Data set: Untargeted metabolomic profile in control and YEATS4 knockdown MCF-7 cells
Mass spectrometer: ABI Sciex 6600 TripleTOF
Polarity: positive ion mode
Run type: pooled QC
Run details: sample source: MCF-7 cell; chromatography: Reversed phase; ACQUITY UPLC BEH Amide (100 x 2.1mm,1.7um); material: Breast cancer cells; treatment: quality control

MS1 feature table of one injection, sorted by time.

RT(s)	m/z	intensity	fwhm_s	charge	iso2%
172	510.376	1.4e4	4	1	5
172	836.579	5.2e3	19	-	-
172	462.315	2.5e3	5	1	-
172	838.592	1.9e3	22	-	-
172	546.307	1.7e3	5	1	-
173	245.195	8.0e3	3	1	-
173	520.360	4.0e3	4	1	-
173	400.295	3.6e3	6	-	-
173	414.313	2.4e3	3	-	-
173	834.564	2.4e3	26	-	-
173	478.312	2.0e3	5	1	-
173	864.610	1.5e3	17	-	-
174	651.562	1.4e4	3	1	22
174	649.546	1.3e4	3	1	-
174	287.154	9.7e3	3	-	-
174	203.147	7.8e3	3	-	-
174	466.311	2.9e3	4	1	-
174	493.396	2.5e3	5	-	-
174	909.586	2.0e3	4	1	-
174	928.628	2.0e3	7	1	-
174	911.601	1.6e3	5	1	-
174	926.615	1.5e3	5	1	-
174	713.096	6.2e3	9	-	-
174	499.078	5.3e3	9	-	-
174	715.093	4.6e3	9	1	-
174	711.099	4.6e3	9	-	-
174	902.614	4.5e3	4	1	-
174	660.092	4.5e3	9	-	-
174	574.341	4.0e3	3	1	-
174	658.092	3.9e3	9	-	-
174	501.074	3.9e3	8	-	-
174	605.087	3.6e3	9	1	90
174	852.596	3.6e3	3	-	-
174	885.585	3.1e3	4	1	-
174	837.583	3.0e3	19	-	-
174	904.628	2.8e3	3	1	19
174	662.088	2.8e3	13	-	-
174	436.300	2.2e3	4	1	-
174	709.101	2.1e3	22	-	-
174	476.294	2.0e3	4	-	-
174	503.071	2.0e3	9	-	-
174	609.082	1.9e3	9	-	-
174	656.095	1.9e3	13	-	-
174	928.634	1.9e3	5	1	-
174	446.073	1.9e3	12	-	-
174	603.090	1.8e3	13	-	-
174	887.600	1.8e3	3	1	19
174	313.285	1.7e3	4	-	-
174	444.074	1.7e3	22	-	-
174	552.081	1.6e3	9	-	-
175	900.600	4.8e3	3	1	-
175	194.088	4.2e3	3	-	-
175	883.571	3.7e3	3	1	-
175	329.161	2.5e3	3	1	-
175	91.056	1.5e3	3	-	-
176	547.494	8.8e3	3	1	-
176	263.152	3.9e3	3	-	-
176	597.513	3.2e3	3	1	-
176	876.597	2.0e3	3	1	-
176	810.562	1.6e3	28	-	-
176	859.568	1.5e3	11	1	-
177	222.088	8.9e3	3	-	-
177	174.082	6.4e3	3	-	-
177	176.080	5.6e3	3	-	-
177	164.061	2.4e3	8	1	-
177	204.076	2.1e3	3	-	-
177	464.331	1.8e3	3	-	-
177	504.325	1.6e3	3	-	-
178	603.560	9.7e3	4	1	-
178	605.575	3.4e3	4	1	10
178	497.080	3.0e3	8	-	-
179	852.597	4.0e3	3	1	-
179	835.569	2.8e3	11	-	-
179	462.316	1.6e3	4	-	-
179	184.096	3.9e3	3	-	-
179	105.037	2.7e3	3	-	-
179	573.511	2.4e3	3	1	-
179	487.127	1.9e3	3	-	-
179	245.104	1.8e3	5	1	-
179	563.526	1.8e3	3	1	-
180	466.311	1.7e3	4	1	-
181	547.494	7.0e3	3	1	-
181	121.042	3.9e3	4	-	-
181	436.297	2.0e3	3	-	-
181	826.578	1.9e3	3	1	17
181	128.074	1.9e3	6	-	-
181	493.394	1.8e3	3	-	-
181	126.025	1.0e4	2	-	-
181	74.932	3.6e3	14	-	-
181	704.548	3.4e3	4	-	-
181	224.074	2.8e3	20	1	-
181	472.114	2.7e3	3	-	-
181	316.098	1.9e3	4	-	-
181	509.391	1.5e3	4	1	-
182	247.152	8.8e3	3	1	-
182	124.090	8.4e3	25	-	-
182	210.141	4.5e3	10	1	-
182	152.062	4.2e3	4	1	-
182	112.053	4.0e3	4	-	-
182	521.478	3.4e3	3	1	19
182	762.558	3.4e3	17	1	12
182	188.077	3.2e3	5	-	-
182	388.320	2.4e3	4	-	-
183	266.099	6.2e3	7	1	-
183	760.546	5.4e3	14	1	-
183	298.126	3.8e3	4	1	-
183	130.069	3.7e3	7	-	-
183	734.527	3.5e3	14	1	15
183	788.576	3.3e3	20	1	-
183	174.108	2.5e3	15	-	-
183	166.078	2.5e3	4	-	-
183	386.304	1.6e3	4	-	-
184	145.080	3.5e3	15	-	-
184	218.100	3.8e3	12	1	-
185	150.060	8.2e3	18	1	-
185	192.075	7.7e3	3	-	-
185	231.179	7.2e3	7	1	3
185	230.024	4.6e3	3	1	-
185	146.067	4.2e3	3	-	-
185	426.278	3.5e3	4	1	-
185	133.036	2.6e3	4	-	-
185	236.041	2.5e3	3	-	-
185	312.030	2.1e3	3	-	-
185	271.052	1.8e3	3	-	-
185	214.057	1.6e3	3	-	-
186	148.047	8.9e3	5	-	-
187	167.087	4.3e3	38	-	-
187	111.058	3.2e3	37	-	-
187	286.212	2.8e3	6	1	-
187	254.126	2.2e3	5	1	-
188	152.074	5.1e3	4	1	-
188	249.135	2.7e3	4	1	-
189	360.287	2.5e3	7	1	-
189	295.176	1.7e3	5	1	-
190	208.177	2.0e3	14	-	-
190	358.274	2.5e3	7	1	-
190	89.044	1.9e3	3	-	-
192	260.079	1.5e3	7	-	-
192	274.212	1.1e4	5	-	-
192	297.135	2.3e3	4	-	-
193	123.059	4.8e3	23	-	-
193	228.106	2.5e3	4	-	-
193	455.207	2.3e3	3	-	-
193	250.088	1.7e3	4	-	-
194	447.245	4.6e3	4	1	7
194	469.227	1.8e3	4	1	-
195	266.118	4.0e3	17	1	-
196	402.221	1.5e3	4	1	-
197	254.111	5.5e3	4	1	-
197	302.207	1.6e3	4	-	-
198	377.160	3.8e3	4	1	-
198	262.991	2.5e3	32	-	-
198	267.144	1.9e3	4	-	-
198	159.002	1.8e3	10	-	-
199	107.052	1.9e3	10	-	-
199	169.139	1.6e3	39	-	-
200	124.028	6.5e3	12	-	-
200	120.084	4.3e3	4	-	-
200	340.199	3.2e3	3	-	-
200	277.129	2.2e3	4	-	-
201	272.196	2.6e3	5	1	-
201	332.256	6.2e3	4	1	-
201	233.136	2.5e3	5	-	-
203	243.080	1.7e3	4	-	-
203	302.207	6.3e3	4	1	-
203	201.119	2.5e3	3	1	-
203	314.158	2.4e3	5	-	-
203	404.157	2.4e3	5	-	-
203	208.176	2.0e3	11	-	-
204	367.070	1.1e4	5	1	4
204	575.148	1.1e4	4	1	13
204	159.033	1.0e4	6	1	-
204	537.189	9.9e3	4	1	6
204	119.038	4.2e3	7	-	-
204	566.287	2.6e3	3	1	-
204	635.163	2.1e3	4	1	-
204	588.270	1.6e3	4	1	-
205	395.193	5.6e3	5	1	-
205	328.153	5.2e3	7	1	-
205	330.239	2.7e3	5	1	-
205	357.202	2.5e3	7	-	-
205	83.000	2.4e3	10	-	-
205	136.637	1.5e3	5	-	-
205	80.051	2.4e3	3	-	-
205	298.002	1.6e3	19	-	-
206	240.996	5.5e3	27	-	-
207	180.984	4.6e3	32	-	-
207	180.107	3.6e3	3	-	-
207	338.980	6.9e3	28	1	-
207	214.961	4.2e3	25	1	-
207	262.991	2.5e3	32	1	-
207	397.196	2.2e3	4	1	-
208	243.143	2.8e3	4	-	-
208	314.103	2.7e3	4	-	-
208	257.977	2.4e3	27	-	-
208	82.054	1.6e3	39	-	-
209	442.137	8.4e3	4	1	3
209	129.106	3.1e3	6	-	-
209	323.002	1.6e3	27	-	-
210	414.970	3.9e3	24	-	-
